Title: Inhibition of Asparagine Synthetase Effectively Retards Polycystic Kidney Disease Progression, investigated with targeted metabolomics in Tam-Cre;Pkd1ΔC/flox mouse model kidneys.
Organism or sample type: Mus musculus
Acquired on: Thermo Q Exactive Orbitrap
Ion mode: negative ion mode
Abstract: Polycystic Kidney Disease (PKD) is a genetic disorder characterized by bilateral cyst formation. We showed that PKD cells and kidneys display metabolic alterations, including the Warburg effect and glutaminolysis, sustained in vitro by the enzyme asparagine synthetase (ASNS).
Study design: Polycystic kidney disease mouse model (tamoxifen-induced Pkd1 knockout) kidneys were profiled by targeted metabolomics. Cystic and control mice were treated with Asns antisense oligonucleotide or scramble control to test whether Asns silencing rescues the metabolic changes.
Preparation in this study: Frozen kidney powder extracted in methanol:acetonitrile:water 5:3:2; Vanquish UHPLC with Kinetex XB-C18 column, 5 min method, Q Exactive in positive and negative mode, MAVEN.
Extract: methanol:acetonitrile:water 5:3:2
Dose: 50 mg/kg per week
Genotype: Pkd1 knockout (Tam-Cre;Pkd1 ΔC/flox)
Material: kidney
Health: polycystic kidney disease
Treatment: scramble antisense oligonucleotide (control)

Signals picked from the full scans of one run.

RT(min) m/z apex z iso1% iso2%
0.76 263.013 3.9e5 - - -
0.76 614.928 3.6e5 1 15 -
0.76 406.917 3.4e5 - - -
0.76 442.993 2.5e5 - - -
0.76 690.903 2.3e5 - - -
0.76 592.926 2.3e5 - - -
0.76 487.965 2.3e5 - - -
0.76 526.897 2.2e5 - - -
0.76 502.974 2.0e5 - - -
0.76 778.934 1.8e5 - - -
0.76 606.941 1.8e5 - - -
0.76 510.923 1.8e5 - - -
0.76 638.890 1.8e5 - - -
0.76 772.906 1.6e5 - - -
0.76 569.968 1.6e5 - - -
0.76 504.894 1.6e5 - - -
0.76 578.910 1.4e5 - - -
0.76 576.952 1.2e5 - - -
0.76 870.882 1.2e5 - - -
0.76 758.890 1.2e5 - - -
0.76 250.955 1.1e5 - - -
0.76 688.944 1.1e5 - - -
0.76 708.835 1.0e5 - - -
0.76 524.995 9.0e4 - - -
0.76 840.893 8.8e4 - - -
0.76 662.872 8.2e4 - - -
0.76 391.946 8.2e4 - - -
0.76 588.895 7.4e4 - - -
0.76 848.879 6.8e4 - - -
0.76 624.894 6.7e4 - - -
0.76 152.978 6.6e4 - - -
0.76 752.861 6.4e4 - - -
0.76 670.858 6.3e4 - - -
0.76 598.954 6.5e5 1 17 23
0.76 666.942 5.7e5 1 21 -
0.76 360.989 5.0e5 - - -
0.76 570.923 4.7e5 1 13 29
0.76 278.986 4.5e5 - - -
0.76 680.957 4.0e5 - - -
0.76 682.916 3.4e5 - - -
0.76 144.973 3.2e5 - - -
0.76 608.900 2.6e5 - - -
0.76 248.997 2.5e5 - - -
0.76 532.925 2.3e5 - - -
0.76 764.919 2.2e5 - - -
0.76 624.873 2.0e5 - - -
0.76 674.929 1.8e5 - - -
0.76 526.954 1.7e5 - - -
0.76 332.958 1.6e5 - - -
0.76 720.892 1.6e5 - - -
0.76 788.879 1.5e5 - - -
0.76 426.961 1.5e5 - - -
0.76 698.889 1.5e5 - - -
0.76 494.949 1.4e5 - - -
0.76 660.913 1.4e5 - - -
0.76 344.958 1.4e5 - - -
0.76 676.887 1.3e5 - - -
0.76 846.921 1.3e5 - - -
0.76 774.864 1.2e5 - - -
0.76 802.895 1.2e5 - - -
0.76 684.914 1.1e5 - - -
0.76 473.949 9.6e4 - - -
0.76 512.938 9.5e4 - - -
0.76 856.866 8.1e4 - - -
0.76 626.872 7.1e4 - - -
0.76 446.949 7.0e4 - - -
0.77 376.963 4.6e5 1 12 16
0.77 352.945 4.4e5 - - -
0.77 346.974 4.1e5 - - -
0.77 444.951 3.8e5 - - -
0.77 338.929 3.2e5 - - -
0.77 264.971 2.9e5 - - -
0.77 428.977 2.9e5 - - -
0.77 518.909 2.7e5 - - -
0.77 474.941 2.6e5 - - -
0.77 460.925 2.5e5 - - -
0.77 254.968 2.5e5 - - -
0.77 696.931 2.3e5 - - -
0.77 196.983 2.0e5 - - -
0.77 280.945 1.9e5 - - -
0.77 540.912 1.9e5 - - -
0.77 706.877 1.8e5 - - -
0.77 622.916 1.8e5 - - -
0.77 524.938 1.8e5 - - -
0.77 556.944 1.8e5 - - -
0.77 542.928 1.7e5 - - -
0.77 422.930 1.7e5 - - -
0.77 594.884 1.6e5 - - -
0.77 446.909 1.5e5 - - -
0.77 692.861 1.4e5 - - -
0.77 442.935 1.4e5 - - -
0.77 490.916 1.4e5 - - -
0.77 520.907 1.3e5 - - -
0.77 684.874 1.2e5 - - -
0.77 654.863 1.1e5 - - -
0.77 354.943 1.1e5 - - -
0.77 630.902 9.6e4 - - -
0.77 558.903 9.2e4 - - -
0.77 712.905 8.7e4 - - -
0.77 886.856 8.5e4 - - -
0.77 246.981 8.4e4 - - -
0.77 408.914 8.1e4 - - -
0.77 364.946 7.9e4 - - -
0.77 460.964 7.9e4 - - -
0.77 340.927 7.5e4 - - -
0.77 462.923 7.3e4 - - -
0.77 528.895 6.2e4 - - -
0.77 362.948 3.8e5 - - -
0.77 294.960 2.4e5 - - -
0.77 392.938 2.2e5 - - -
0.77 348.932 1.8e5 - - -
0.77 143.979 1.6e5 - - -
0.77 450.922 1.5e5 - - -
0.77 722.850 1.4e5 - - -
0.77 512.881 1.4e5 - - -
0.77 476.899 1.3e5 - - -
0.77 324.914 1.2e5 - - -
0.77 616.886 1.2e5 - - -
0.77 364.906 1.1e5 - - -
0.77 542.871 1.1e5 - - -
0.77 556.886 1.0e5 - - -
0.77 640.848 9.0e4 - - -
0.77 678.883 8.5e4 - - -
0.77 158.995 8.5e4 - - -
0.77 462.883 8.5e4 - - -
0.77 422.891 7.5e4 - - -
0.78 378.921 2.5e5 - - -
0.78 360.932 1.5e5 - - -
0.78 444.894 1.5e5 - - -
0.78 428.920 1.3e5 - - -
0.78 528.855 1.3e5 - - -
0.78 376.906 1.2e5 - - -
0.78 458.909 1.1e5 - - -
0.78 330.943 1.0e5 - - -
0.78 310.934 6.8e4 - - -
0.78 296.918 6.6e4 - - -
0.78 596.843 6.6e4 - - -
0.78 114.980 3.1e5 - - -
0.78 264.913 2.7e5 - - -
0.78 262.955 2.3e5 - - -
0.78 278.929 2.2e5 - - -
0.78 346.916 1.8e5 - - -
0.78 362.890 1.4e5 - - -
0.78 430.878 1.4e5 - - -
0.78 232.966 1.0e5 - - -
0.78 414.904 9.5e4 - - -
0.78 182.968 9.0e4 - - -
0.78 294.903 8.7e4 - - -
0.78 266.929 8.2e4 - - -
0.78 316.927 7.5e4 - - -
0.79 234.924 1.8e5 - - -
0.79 332.901 1.1e5 - - -
0.79 304.906 1.1e5 - - -
0.79 158.970 1.0e5 - - -
0.79 348.875 9.7e4 - - -
0.79 320.880 6.1e4 - - -
0.79 84.991 3.9e5 - - -
0.79 248.940 2.5e5 - - -
0.79 100.965 2.0e5 - - -
0.79 250.898 1.8e5 - - -
0.79 220.945 1.2e5 - - -
0.79 144.954 9.2e4 - - -
0.79 290.890 8.2e4 - - -
0.79 288.932 7.0e4 - - -
0.79 304.849 6.8e4 - - -
0.80 222.903 1.4e5 - - -
0.80 206.929 1.4e5 - - -
0.80 236.919 1.1e5 - - -
0.80 302.890 6.9e4 - - -
0.80 220.887 1.6e5 - - -
0.80 94.981 1.3e5 - - -
0.80 288.875 7.2e4 - - -
0.80 236.861 6.2e4 - - -
0.80 116.929 5.3e5 - - -
0.80 204.913 7.5e4 - - -
0.81 116.960 8.5e4 - - -
0.81 100.986 6.5e4 - - -
0.81 117.929 6.3e4 - - -
0.84 75.009 3.4e5 - - -
0.85 135.031 1.8e5 - - -
0.85 111.020 1.5e5 - - -
0.85 117.929 8.2e4 - - -
0.86 151.026 4.5e5 1 6 -
0.86 74.025 2.1e5 - - -
0.87 180.067 5.0e5 1 9 -
0.87 135.031 3.5e5 1 4 9
0.87 289.068 1.2e5 1 12 -
0.87 279.039 8.3e4 - - -
0.87 306.058 7.4e4 - - -
0.87 94.981 1.2e5 - - -
0.88 378.886 2.6e5 1 8 44
0.88 376.888 1.3e5 1 10 -
0.88 177.968 1.2e5 - - -
0.88 109.041 1.1e5 - - -
0.88 158.082 6.1e4 - - -
0.90 75.009 3.1e5 - - -
0.90 80.917 4.1e5 - - -
0.90 121.030 9.5e4 - - -
0.90 134.047 6.5e4 - - -
0.91 89.024 3.4e5 - - -
